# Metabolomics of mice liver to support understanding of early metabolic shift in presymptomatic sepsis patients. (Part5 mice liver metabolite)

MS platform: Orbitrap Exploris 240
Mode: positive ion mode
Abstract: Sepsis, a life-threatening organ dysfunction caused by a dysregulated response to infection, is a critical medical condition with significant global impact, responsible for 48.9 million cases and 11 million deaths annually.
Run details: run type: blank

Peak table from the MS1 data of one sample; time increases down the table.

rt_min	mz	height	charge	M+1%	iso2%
11.22	513.322	9.6e4	-	-	-
11.22	183.174	7.3e4	-	-	-
11.22	197.154	6.3e4	-	-	-
11.22	263.237	6.1e4	-	-	-
11.23	661.311	2.8e5	-	-	-
11.23	172.170	7.1e4	-	-	-
11.24	243.195	8.2e4	-	-	-
11.24	246.178	8.2e4	-	-	-
11.24	313.310	8.1e4	-	-	-
11.24	255.158	7.9e4	-	-	-
11.24	402.358	7.3e4	-	-	-
11.24	125.032	6.5e4	-	-	-
11.25	311.257	7.2e4	-	-	-
11.25	649.303	7.2e4	-	-	-
11.25	538.539	6.4e4	-	-	-
11.25	467.301	5.7e4	-	-	-
11.25	615.488	5.3e4	-	-	-
11.26	732.447	3.5e5	1	63	-
11.26	415.211	8.4e4	-	-	-
11.26	529.332	7.6e4	-	-	-
11.26	528.768	6.6e4	-	-	-
11.26	114.055	5.9e4	-	-	-
11.28	269.247	3.4e5	1	24	-
11.28	535.335	8.5e4	-	-	-
11.28	564.359	7.5e4	-	-	-
11.29	556.342	1.3e5	-	-	-
11.29	470.351	1.0e5	-	-	-
11.29	309.240	9.6e4	-	-	-
11.29	495.224	9.0e4	-	-	-
11.29	168.102	6.8e4	-	-	-
11.29	129.048	5.8e4	-	-	-
11.30	688.421	3.2e5	1	47	-
11.30	557.348	1.4e5	-	-	-
11.30	315.253	8.8e4	-	-	-
11.30	109.065	7.3e4	-	-	-
11.30	185.154	5.9e4	-	-	-
11.31	280.263	2.1e5	-	-	-
11.31	619.527	7.4e4	-	-	-
11.31	481.891	6.8e4	-	-	-
11.32	246.862	7.7e4	-	-	-
11.32	337.932	6.2e4	-	-	-
11.32	609.881	5.7e4	-	-	-
11.33	644.395	2.3e5	1	65	-
11.33	600.368	1.5e5	-	-	-
11.33	834.613	1.0e5	-	-	-
11.33	237.185	8.0e4	-	-	-
11.33	139.075	7.4e4	-	-	-
11.33	150.112	6.9e4	-	-	-
11.33	483.408	6.3e4	-	-	-
11.33	103.050	6.3e4	-	-	-
11.34	678.338	4.5e5	-	-	-
11.34	349.237	1.8e5	-	-	-
11.34	601.374	1.3e5	-	-	-
11.34	467.875	1.0e5	-	-	-
11.34	452.358	9.3e4	-	-	-
11.34	479.371	7.7e4	-	-	-
11.34	521.828	7.1e4	-	-	-
11.34	127.112	7.1e4	-	-	-
11.34	518.813	6.5e4	-	-	-
11.34	306.300	6.4e4	-	-	-
11.34	96.044	6.1e4	-	-	-
11.34	67.054	6.0e4	-	-	-
11.34	284.267	5.8e4	-	-	-
11.34	141.001	5.8e4	-	-	-
11.34	369.384	5.4e4	-	-	-
11.35	478.368	9.1e4	-	-	-
11.35	281.912	8.4e4	-	-	-
11.35	791.591	8.3e4	-	-	-
11.35	804.489	8.2e4	-	-	-
11.35	193.143	7.3e4	-	-	-
11.35	579.361	6.4e4	-	-	-
11.36	426.324	1.5e5	-	-	-
11.36	404.311	1.0e5	-	-	-
11.36	285.298	7.8e4	-	-	-
11.36	253.143	7.1e4	-	-	-
11.36	672.411	5.4e4	-	-	-
11.37	573.358	1.0e5	-	-	-
11.37	244.227	6.2e4	-	-	-
11.39	125.032	7.4e4	-	-	-
11.39	446.801	6.7e4	-	-	-
11.39	326.147	6.1e4	-	-	-
11.39	148.097	5.9e4	-	-	-
11.40	790.588	1.6e5	-	-	-
11.40	747.567	1.3e5	-	-	-
11.41	135.117	7.9e4	-	-	-
11.41	131.070	7.2e4	-	-	-
11.41	311.294	6.3e4	-	-	-
11.41	285.206	5.8e4	-	-	-
11.42	289.274	2.3e5	-	-	-
11.42	253.180	8.7e4	-	-	-
11.42	297.242	8.1e4	-	-	-
11.42	471.795	6.3e4	-	-	-
11.42	207.159	6.3e4	-	-	-
11.42	760.463	5.7e4	-	-	-
11.43	477.301	9.1e4	-	-	-
11.43	470.351	8.4e4	-	-	-
11.43	246.178	5.6e4	-	-	-
11.44	702.536	4.3e5	1	48	-
11.44	700.263	1.3e5	-	-	-
11.44	269.211	8.0e4	-	-	-
